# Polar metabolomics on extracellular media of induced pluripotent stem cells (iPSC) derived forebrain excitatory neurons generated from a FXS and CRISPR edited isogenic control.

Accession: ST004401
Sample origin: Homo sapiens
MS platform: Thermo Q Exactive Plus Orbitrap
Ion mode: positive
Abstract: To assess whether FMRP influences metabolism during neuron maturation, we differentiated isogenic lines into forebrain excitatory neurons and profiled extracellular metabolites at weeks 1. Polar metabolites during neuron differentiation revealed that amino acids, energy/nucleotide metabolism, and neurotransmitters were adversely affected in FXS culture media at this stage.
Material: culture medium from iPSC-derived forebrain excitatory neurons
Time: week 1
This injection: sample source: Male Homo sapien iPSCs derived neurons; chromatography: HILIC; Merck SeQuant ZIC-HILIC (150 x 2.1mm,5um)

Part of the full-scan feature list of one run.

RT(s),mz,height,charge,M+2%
431,129.139,4.9e4,-,-
431,97.040,4.7e4,-,-
433,218.102,1.5e5,-,-
433,144.927,7.6e4,-,-
433,173.092,7.2e4,-,-
433,100.040,6.9e4,-,-
433,166.065,6.4e4,-,-
433,96.958,5.8e4,-,-
433,221.074,4.8e4,-,-
433,149.071,4.7e4,-,-
433,188.092,4.1e4,-,-
433,130.065,3.8e4,-,-
433,218.040,3.8e4,-,-
434,112.087,3.7e5,-,-
434,163.110,3.5e5,-,-
434,263.146,1.8e5,-,-
434,224.113,1.8e5,-,-
434,146.165,1.1e5,-,-
434,200.068,1.1e5,-,-
434,157.989,9.6e4,-,-
434,105.045,8.8e4,-,-
434,184.094,8.2e4,-,-
434,137.984,7.6e4,-,-
434,126.103,7.1e4,-,-
434,218.025,6.0e4,-,-
434,148.043,5.4e4,-,-
434,160.133,5.3e4,-,-
434,151.035,4.3e4,-,-
434,119.092,4.2e4,-,-
434,134.118,4.0e4,-,-
434,200.165,3.9e4,-,-
434,187.108,3.9e4,-,-
434,195.113,3.6e4,-,-
436,98.072,3.6e5,-,-
436,103.039,1.7e5,-,-
436,213.123,1.7e5,-,-
436,158.986,1.0e5,-,-
436,283.070,9.3e4,-,-
436,208.133,9.0e4,-,-
436,207.107,8.3e4,-,-
436,170.092,7.9e4,-,-
436,405.199,7.8e4,-,-
436,163.098,6.5e4,-,-
436,174.112,6.1e4,-,-
436,166.097,5.9e4,-,-
436,279.191,5.7e4,-,-
436,86.098,5.2e4,-,-
436,261.121,5.2e4,-,-
436,183.092,4.5e4,-,-
436,167.118,4.5e4,-,-
436,130.098,4.3e4,-,-
437,144.982,3.5e5,-,-
437,102.092,3.2e5,-,-
437,146.118,1.3e5,-,-
437,188.035,1.2e5,-,-
437,149.027,1.0e5,-,-
437,128.082,8.7e4,-,-
437,82.014,8.1e4,-,-
437,186.944,6.7e4,-,-
437,275.091,6.2e4,-,-
437,120.972,6.0e4,-,-
437,134.071,4.6e4,-,-
437,194.129,4.2e4,-,-
437,137.107,4.0e4,-,-
438,162.107,3.4e5,-,-
438,129.102,2.2e5,-,-
438,156.991,2.0e5,-,-
438,125.038,1.5e5,-,-
438,118.091,1.4e5,-,-
438,89.108,6.5e4,-,-
438,197.008,5.8e4,-,-
438,416.373,5.7e4,-,-
438,239.149,5.0e4,-,-
438,277.089,3.4e4,-,-
440,147.022,8.5e4,-,-
440,210.017,5.2e4,-,-
440,388.342,4.8e4,-,-
440,291.069,4.7e4,-,-
440,154.123,4.5e4,-,-
440,224.134,3.6e4,-,-
440,102.067,2.9e4,-,-
441,225.131,3.3e5,-,-
441,141.051,1.6e5,-,-
441,128.107,4.9e4,-,-
441,237.164,3.6e4,-,-
441,131.082,3.5e4,-,-
441,109.101,3.4e4,-,-
441,119.093,2.8e4,-,-
443,116.107,2.1e5,-,-
443,199.083,1.5e5,-,-
443,118.090,1.2e5,-,-
443,137.082,7.3e4,-,-
443,292.036,6.0e4,-,-
443,428.275,5.6e4,-,-
443,164.082,4.5e4,-,-
443,122.060,4.4e4,-,-
443,238.144,3.7e4,-,-
443,203.184,3.5e4,-,-
444,107.061,3.6e5,-,-
444,113.071,2.4e5,-,-
444,172.097,1.7e5,-,-
444,148.097,1.4e5,-,-
444,118.082,1.2e5,-,-
444,141.006,7.0e4,-,-
444,121.076,6.9e4,-,-
444,272.185,3.4e4,-,-
446,80.948,2.2e5,-,-
446,206.025,1.5e5,-,-
446,137.065,1.0e5,-,-
446,146.060,7.6e4,-,-
446,214.943,4.4e4,-,-
446,108.081,4.4e4,-,-
446,133.097,4.4e4,-,-
446,175.098,3.7e4,-,-
446,131.060,3.0e4,-,-
446,166.050,2.1e4,-,-
447,255.101,4.0e5,-,-
447,184.030,4.6e4,-,-
447,100.051,4.0e4,-,-
447,203.102,3.6e4,-,-
447,163.087,3.2e4,-,-
447,206.117,2.4e4,-,-
449,181.061,3.1e5,-,-
449,156.984,2.9e5,-,-
449,319.093,1.9e5,-,-
449,341.075,8.9e4,-,-
449,82.945,7.3e4,-,-
449,168.083,6.6e4,-,-
449,338.082,6.4e4,-,-
449,143.004,4.6e4,-,-
449,198.965,4.4e4,-,-
449,168.113,3.8e4,-,-
449,294.033,2.7e4,-,-
450,124.087,3.2e5,-,-
450,169.074,1.5e5,-,-
450,87.092,1.3e5,-,-
450,402.148,1.2e5,-,-
450,172.060,7.0e4,-,-
450,259.190,5.8e4,-,-
450,112.076,5.5e4,-,-
450,183.149,4.9e4,-,-
450,173.916,4.8e4,-,-
450,194.010,4.4e4,-,-
450,175.913,3.9e4,-,-
450,138.103,3.7e4,-,-
450,89.060,3.6e4,-,-
450,137.107,3.6e4,-,-
450,164.128,3.6e4,-,-
450,183.113,3.4e4,-,-
450,184.133,3.3e4,-,-
450,270.148,3.1e4,-,-
451,212.105,1.3e5,-,-
451,260.124,1.2e5,-,-
451,316.100,1.1e5,-,-
451,182.033,1.0e5,-,-
451,240.142,7.9e4,-,-
451,241.102,4.6e4,-,-
451,132.089,4.4e4,-,-
451,194.081,3.1e4,-,-
453,248.113,1.5e5,-,-
453,258.097,8.3e4,-,-
453,230.102,7.8e4,-,-
453,362.155,6.8e4,-,-
453,96.064,6.1e4,-,-
453,170.117,5.9e4,-,-
453,226.107,4.9e4,-,-
453,166.123,4.2e4,-,-
453,154.980,3.7e4,-,-
453,172.169,3.1e4,-,-
454,156.984,3.3e5,-,-
454,198.011,2.5e5,-,-
454,118.092,5.6e4,-,-
454,103.087,4.7e4,-,-
454,285.047,4.6e4,-,-
454,150.027,3.2e4,-,-
456,338.050,9.6e4,-,-
456,713.067,9.3e4,-,-
456,137.071,6.5e4,-,-
456,174.995,6.1e4,-,-
456,499.057,5.8e4,-,-
456,501.054,5.7e4,-,-
456,241.032,5.6e4,-,-
456,177.043,4.7e4,-,-
456,497.060,4.6e4,-,-
456,115.958,4.0e4,-,-
456,212.066,3.8e4,-,-
456,217.894,3.6e4,-,-
456,231.875,3.5e4,-,-
456,709.072,2.8e4,-,-
457,144.102,2.2e5,-,-
457,120.056,1.6e5,-,-
457,158.981,1.2e5,-,-
457,340.047,6.6e4,-,-
457,240.086,6.0e4,-,-
457,179.041,5.1e4,-,-
457,188.092,4.4e4,-,-
457,105.070,3.8e4,-,-
457,200.962,3.5e4,-,-
457,99.067,3.0e4,-,-
457,139.098,3.0e4,-,-
